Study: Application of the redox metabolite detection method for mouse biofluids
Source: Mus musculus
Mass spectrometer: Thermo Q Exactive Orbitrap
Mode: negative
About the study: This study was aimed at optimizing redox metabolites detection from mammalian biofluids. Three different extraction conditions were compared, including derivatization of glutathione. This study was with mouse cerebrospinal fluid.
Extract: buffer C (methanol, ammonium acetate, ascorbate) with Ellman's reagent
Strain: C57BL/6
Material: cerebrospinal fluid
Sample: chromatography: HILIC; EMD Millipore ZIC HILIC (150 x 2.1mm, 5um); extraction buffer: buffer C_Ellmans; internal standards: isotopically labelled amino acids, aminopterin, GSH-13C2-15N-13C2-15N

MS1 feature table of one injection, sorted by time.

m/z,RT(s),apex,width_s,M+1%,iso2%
537.963,146,1.2e5,6,23,-
228.013,146,6.0e4,9,-,-
306.005,146,3.7e4,6,-,-
424.991,146,8.2e5,6,25,8
235.492,146,8.0e5,6,16,-
141.983,146,7.0e5,7,-,-
428.002,146,4.6e5,6,17,8
213.497,146,3.6e5,6,15,-
126.996,146,3.1e5,7,-,-
394.993,146,2.5e5,6,19,-
197.012,146,2.4e5,6,-,-
176.036,146,2.4e5,7,-,-
220.493,146,2.4e5,4,-,-
143.980,146,2.3e5,7,-,-
110.991,146,2.1e5,7,-,-
244.497,146,2.0e5,5,29,-
305.010,146,2.0e5,4,-,-
222.502,146,1.8e5,7,-,-
398.004,146,1.7e5,4,25,-
178.010,146,1.7e5,7,-,-
122.025,146,1.3e5,16,-,-
199.010,146,1.2e5,6,-,-
114.986,146,1.2e5,9,-,-
95.014,146,1.1e5,9,-,-
301.974,146,1.1e5,5,-,-
309.102,146,1.1e5,4,-,-
480.975,146,1.1e5,4,29,52
228.951,146,1.0e5,4,-,-
394.966,146,9.7e4,4,-,-
334.001,146,9.5e4,6,-,-
162.015,146,9.4e4,7,-,-
116.080,146,8.5e4,13,-,-
396.997,146,8.3e4,6,-,-
337.012,146,8.0e4,6,-,-
254.013,146,7.7e4,6,-,-
414.957,146,7.6e4,8,-,-
163.076,146,7.5e4,6,-,-
198.498,146,7.5e4,6,-,-
156.983,146,7.2e4,6,-,-
363.999,146,6.8e4,6,-,-
193.992,146,6.7e4,24,-,-
222.000,146,6.6e4,3,-,-
123.009,146,6.3e4,9,-,-
335.009,146,5.7e4,9,-,-
179.056,146,5.3e4,19,-,-
94.006,146,5.0e4,19,-,-
353.991,146,4.9e4,4,-,-
307.989,146,4.7e4,3,-,-
229.959,146,4.6e4,12,-,-
423.965,146,4.6e4,6,-,-
168.966,146,4.6e4,6,-,-
199.098,146,4.0e4,22,-,-
342.988,146,3.8e4,6,-,-
518.051,147,2.4e5,3,23,-
366.998,147,5.7e4,7,-,-
398.230,147,5.5e4,4,-,-
135.971,148,7.7e5,78,-,-
107.061,148,4.7e5,7,-,-
490.882,148,4.4e5,4,12,16
461.041,148,3.2e5,4,20,-
259.034,148,1.5e5,6,-,-
167.046,148,1.4e5,6,-,-
483.023,148,1.3e5,5,17,-
105.046,148,1.2e5,4,-,-
133.041,148,1.0e5,6,-,-
154.963,148,1.0e5,6,-,-
151.051,148,9.1e4,9,-,-
497.093,148,7.9e4,3,-,-
229.023,148,7.6e4,7,-,-
106.017,148,7.4e4,6,-,-
547.963,148,7.3e4,3,-,-
139.051,148,7.1e4,6,-,-
112.040,148,6.9e4,12,-,-
429.920,148,5.8e4,3,-,-
109.041,148,5.2e4,18,-,-
411.039,148,4.8e4,4,-,-
549.951,148,4.6e4,4,-,-
348.978,148,4.6e4,3,-,-
168.013,148,4.5e4,7,-,-
169.098,148,4.4e4,7,-,-
434.997,148,3.5e4,4,-,-
662.982,149,2.1e5,7,25,20
159.103,151,3.7e4,31,-,-
122.033,151,3.6e4,7,-,-
620.042,152,4.2e4,12,-,-
137.024,152,4.2e4,23,-,-
154.015,152,3.8e4,8,-,-
179.000,154,1.6e5,12,-,-
96.977,154,1.1e5,16,-,-
178.986,154,1.0e5,6,-,-
337.991,155,6.8e5,14,12,12
764.974,155,5.4e5,12,34,24
178.984,155,1.9e5,19,-,-
403.963,155,1.7e5,12,25,6
148.988,155,1.1e5,11,-,-
426.955,155,9.0e4,13,22,-
518.959,155,6.7e4,13,-,-
146.025,155,6.0e4,60,-,-
169.984,155,5.9e4,12,-,-
259.018,155,4.7e4,9,-,-
185.991,155,4.1e4,12,-,-
92.025,155,4.0e4,8,-,-
385.972,155,3.8e4,8,-,-
443.956,155,3.5e4,12,-,-
306.019,157,2.3e5,14,16,9
292.986,157,1.3e5,12,18,-
136.017,157,8.9e4,14,-,-
185.003,157,8.6e4,15,-,-
185.082,157,5.0e4,43,-,-
786.956,157,4.5e4,11,-,-
222.993,157,3.9e4,6,-,-
200.003,157,3.5e4,8,-,-
183.995,158,7.7e5,15,9,-
291.994,158,1.6e5,14,-,-
171.012,158,9.0e4,14,-,-
136.040,158,3.7e4,23,-,-
151.040,160,3.7e5,17,11,-
383.986,160,2.3e5,12,-,-
350.009,160,1.1e5,12,-,-
166.040,160,4.2e4,23,-,-
198.954,160,4.0e4,12,-,-
224.986,160,3.9e4,5,-,-
627.955,161,1.3e5,14,-,-
410.960,161,9.3e4,13,-,-
573.999,161,5.4e4,13,-,-
136.994,161,4.9e5,76,-,-
179.000,161,2.0e5,6,-,-
215.956,161,7.8e4,18,-,-
148.999,161,7.1e4,14,-,-
172.958,161,6.8e4,12,-,-
608.970,161,6.3e4,9,-,-
224.986,161,6.2e4,6,-,-
145.051,161,6.0e4,20,-,-
150.998,161,5.8e4,9,-,-
298.943,161,4.9e4,4,-,-
113.061,161,4.0e4,29,-,-
179.056,161,3.8e4,6,-,-
648.138,161,3.8e4,11,-,-
116.960,161,3.7e4,36,-,-
149.000,163,2.1e5,14,-,-
179.002,163,1.9e5,9,-,-
141.092,163,6.2e4,26,-,-
307.960,163,5.8e4,26,-,-
93.019,163,5.5e4,8,-,-
149.097,163,4.8e4,15,-,-
170.991,163,4.4e4,8,-,-
187.098,163,4.3e4,11,-,-
123.009,163,4.2e4,8,-,-
234.158,163,3.6e4,3,-,-
178.984,164,2.0e5,8,-,-
139.994,164,1.2e5,15,-,-
338.984,164,3.8e4,14,-,-
135.045,166,5.6e4,45,-,-
120.994,166,4.1e4,8,-,-
134.047,166,4.0e4,26,-,-
339.976,166,3.9e4,11,-,-
154.015,166,3.9e4,12,-,-
337.980,167,3.1e5,17,-,-
131.071,167,9.3e4,21,-,-
155.108,167,5.6e4,69,-,-
225.981,167,4.2e4,8,-,-
169.087,167,4.1e4,21,-,-
90.971,167,4.0e4,20,-,-
561.970,168,9.5e4,17,-,-
126.012,169,4.6e5,14,7,32
384.963,169,3.1e5,15,15,15
170.009,169,2.5e5,12,-,-
178.985,169,2.1e5,12,-,-
74.991,169,1.1e5,30,-,-
121.004,169,5.4e4,15,-,-
93.001,169,4.9e4,26,-,-
88.040,169,4.8e4,27,-,-
126.905,169,4.8e4,12,-,-
170.991,169,4.3e4,12,-,-
163.985,169,4.1e4,29,-,-
110.981,169,3.7e4,15,-,-
194.005,169,3.7e4,6,-,-
199.134,169,3.7e4,9,-,-
470.948,170,5.2e4,18,-,-
96.977,170,1.2e5,9,-,-
714.928,170,8.7e4,29,-,-
219.969,170,8.4e4,36,-,-
185.082,170,4.2e4,18,-,-
115.004,170,4.1e4,8,-,-
562.973,170,3.5e4,12,-,-
533.992,171,7.0e4,20,-,-
115.040,172,4.0e5,20,-,-
83.014,172,2.0e5,11,-,-
148.988,172,1.2e5,18,-,-
75.009,172,5.4e4,20,-,-
508.946,172,4.7e4,22,-,-
119.050,172,4.2e4,17,-,-
310.003,173,1.3e5,13,-,-
135.002,173,7.8e4,49,-,-
204.052,173,6.7e4,11,-,-
306.956,173,5.0e4,18,-,-
122.968,173,4.9e4,26,-,-
257.239,173,3.9e4,12,-,-
364.061,173,3.8e4,18,-,-
107.061,173,3.6e4,6,-,-
407.002,174,6.5e4,20,30,-
468.953,175,6.2e5,30,-,-
224.978,175,4.4e5,40,-,-
442.932,175,2.5e5,15,16,15
144.030,175,1.4e5,20,-,-
244.946,175,1.3e5,15,-,-
199.961,175,1.1e5,21,-,-
284.956,175,1.0e5,30,-,-
218.985,175,7.4e4,46,-,-
78.011,175,6.3e4,51,-,-
445.926,175,5.7e4,5,-,-
185.118,175,4.4e4,36,-,-
131.035,175,4.3e4,32,-,-
116.014,175,4.1e4,15,-,-
298.047,175,3.7e4,5,-,-
122.003,176,4.6e5,64,-,-
101.061,176,2.4e5,108,-,-
133.994,176,1.4e5,52,-,-
121.983,176,1.3e5,52,-,-
84.009,176,1.2e5,30,-,-
324.949,177,4.3e4,11,-,-
135.945,178,5.1e5,49,-,-
96.977,178,1.0e5,6,-,-
149.003,178,6.1e4,8,-,-
179.009,178,3.6e4,12,-,-
122.007,179,2.8e5,49,-,-
123.008,179,8.4e4,8,-,-
153.992,179,7.9e4,9,-,-
121.998,179,5.8e4,30,-,-
170.991,179,4.6e4,7,-,-
368.966,180,8.2e4,17,-,-
448.966,181,4.8e5,36,21,-
195.004,181,3.3e5,73,-,-
130.931,181,1.8e5,15,-,-
149.000,181,1.6e5,31,-,-
469.957,181,1.2e5,27,-,-
220.019,181,9.1e4,7,-,-
224.986,181,7.5e4,9,-,-
123.902,181,6.1e4,13,-,-
105.936,181,5.7e4,18,-,-
169.087,181,5.4e4,12,-,-
116.934,181,4.8e4,12,-,-
270.252,181,4.4e4,12,-,-
263.056,181,3.9e4,5,-,-
369.969,181,3.7e4,5,-,-
178.986,182,2.0e5,6,-,-
180.996,182,1.5e5,49,-,-
114.936,182,1.0e5,15,-,-
132.929,182,8.2e4,13,-,-
149.991,182,7.7e4,46,-,-
225.981,182,4.7e4,16,-,-
120.009,184,2.0e5,38,-,-
183.984,184,1.6e5,21,-,-
220.147,184,5.2e4,3,-,-
130.017,184,4.9e4,36,-,-
125.024,184,4.6e4,16,-,-
127.076,184,3.5e4,6,-,-
378.988,185,4.8e5,16,14,4
149.994,185,1.8e5,42,-,-
181.991,185,1.5e5,60,-,-
262.974,185,1.2e5,29,-,-
139.023,185,1.0e5,45,-,-
182.976,185,8.9e4,15,-,-
223.980,185,8.6e4,4,-,-
306.965,185,7.6e4,38,-,-
726.865,185,7.5e4,6,-,-
121.998,185,5.4e4,12,-,-
163.985,185,5.1e4,6,-,-
336.057,185,5.0e4,4,-,-
169.984,185,4.7e4,6,-,-
256.046,185,4.7e4,4,-,-
492.877,185,4.6e4,4,-,-
137.998,185,4.5e4,13,-,-
136.040,185,4.5e4,9,-,-
311.915,185,4.4e4,8,-,-
500.921,185,4.4e4,30,-,-
365.951,185,4.1e4,6,-,-
337.206,185,4.0e4,4,-,-
139.938,185,3.7e4,18,-,-
196.007,185,3.7e4,7,-,-
491.884,185,3.6e4,4,-,-
140.978,185,3.6e4,6,-,-
292.975,186,2.0e5,16,-,-
107.991,187,5.5e5,16,-,-
179.992,187,2.3e5,55,-,-
175.025,187,7.6e4,28,-,-
100.040,187,7.3e4,16,-,-
154.967,187,6.9e4,6,-,-
124.994,188,5.1e5,9,-,-
199.982,188,1.1e5,21,-,-
238.977,188,4.2e4,13,-,-
125.036,190,2.2e5,15,-,-
287.997,190,1.7e5,12,-,-
393.989,190,7.2e4,7,-,-
222.971,190,6.3e4,9,-,-
387.957,190,5.4e4,13,-,-
154.015,190,5.3e4,6,-,-
161.046,190,5.0e4,9,-,-
261.926,190,4.7e4,9,-,-
241.144,190,4.1e4,7,-,-
194.006,190,3.6e4,9,-,-
151.963,191,7.8e5,28,-,-
291.983,191,3.3e5,18,-,-
93.035,191,2.1e5,112,-,-
480.891,191,1.5e5,16,-,-
412.967,191,8.7e4,9,-,-
384.969,191,8.3e4,12,-,-
161.009,191,6.7e4,40,-,-
235.121,191,6.6e4,3,-,-
145.124,191,5.3e4,16,-,-
182.964,191,4.9e4,13,-,-
492.877,191,4.4e4,4,-,-
159.103,191,3.6e4,6,-,-
396.999,192,4.9e5,23,-,-
392.986,192,3.4e5,18,-,-
260.923,193,5.4e5,20,-,-
216.933,193,3.0e5,25,-,-
178.984,193,2.1e5,7,-,-
123.999,193,2.1e5,12,-,-
262.919,193,1.3e5,16,-,-
148.988,193,1.2e5,7,-,-
165.992,193,1.2e5,46,-,-
110.025,193,1.1e5,123,-,-
672.910,193,8.3e4,6,-,-
163.062,193,7.9e4,9,-,-
166.985,193,7.1e4,46,-,-
322.969,193,5.1e4,12,-,-
309.281,193,4.9e4,6,-,-
134.047,193,4.1e4,9,-,-
244.007,193,3.9e4,4,-,-
366.005,193,3.8e4,9,-,-
488.912,193,3.8e4,6,-,-
694.894,193,3.8e4,9,-,-
307.989,194,4.3e4,12,-,-
123.009,194,6.9e5,7,-,-
117.056,194,3.8e5,18,-,-
111.009,194,2.2e5,34,-,-
368.974,194,1.8e5,15,21,-
462.900,194,1.5e5,12,20,-
301.995,194,1.4e5,10,-,-
246.989,194,1.4e5,10,-,-
230.994,194,1.0e5,15,-,-
908.840,194,9.3e4,10,-,-
106.996,194,8.9e4,7,-,-
365.951,194,7.2e4,7,-,-
116.080,194,4.8e4,6,-,-
297.243,194,4.6e4,4,-,-
292.984,194,3.7e4,18,-,-
76.970,196,2.8e5,21,-,-
177.997,196,2.5e5,21,-,-
204.976,196,1.4e5,10,-,-
186.114,196,6.3e4,12,-,-
309.174,196,5.8e4,4,-,-
145.051,196,5.1e4,18,-,-
262.018,196,4.5e4,4,-,-
410.932,196,4.2e4,9,-,-
370.930,196,4.0e4,4,-,-
153.959,197,1.2e5,15,-,-
398.002,197,9.5e4,21,-,-
305.213,197,5.2e4,4,-,-
318.998,197,4.5e4,4,-,-
454.316,197,3.6e4,4,-,-
876.869,199,3.1e5,15,-,-
367.981,199,2.6e5,15,-,-
878.866,199,1.4e5,10,-,-
182.484,199,1.1e5,18,-,-
242.004,199,1.1e5,15,-,-
414.920,199,9.8e4,21,-,-
276.989,199,7.6e4,9,-,-
99.986,199,5.7e4,6,-,-
306.008,199,5.0e4,7,-,-
297.244,199,4.6e4,4,-,-
381.002,199,4.4e4,6,-,-
240.996,200,1.1e5,15,-,-
168.966,200,3.5e5,27,-,-
106.996,200,1.9e5,6,-,-
165.997,200,1.7e5,67,-,-
148.023,200,1.4e5,54,-,-
169.008,200,1.4e5,10,-,-
154.969,200,1.3e5,7,-,-
212.974,200,1.0e5,18,-,-
235.018,200,8.5e4,6,-,-
88.004,200,7.6e4,15,-,-
287.997,200,6.7e4,3,-,-
235.121,200,6.2e4,6,-,-
693.094,200,6.1e4,4,-,-
427.036,200,5.3e4,3,-,-
260.002,200,3.7e4,3,-,-
152.982,202,4.5e5,9,-,-
184.969,202,4.3e5,10,-,-
188.953,202,1.7e5,6,-,-
295.964,202,1.4e5,6,-,-
151.989,202,1.3e5,18,-,-
264.160,202,1.3e5,10,-,-
168.992,202,1.1e5,18,-,-
95.991,202,9.6e4,7,-,-
322.989,202,8.8e4,6,-,-
152.967,202,7.2e4,18,-,-
427.173,202,7.1e4,9,-,-
270.252,202,6.1e4,4,-,-
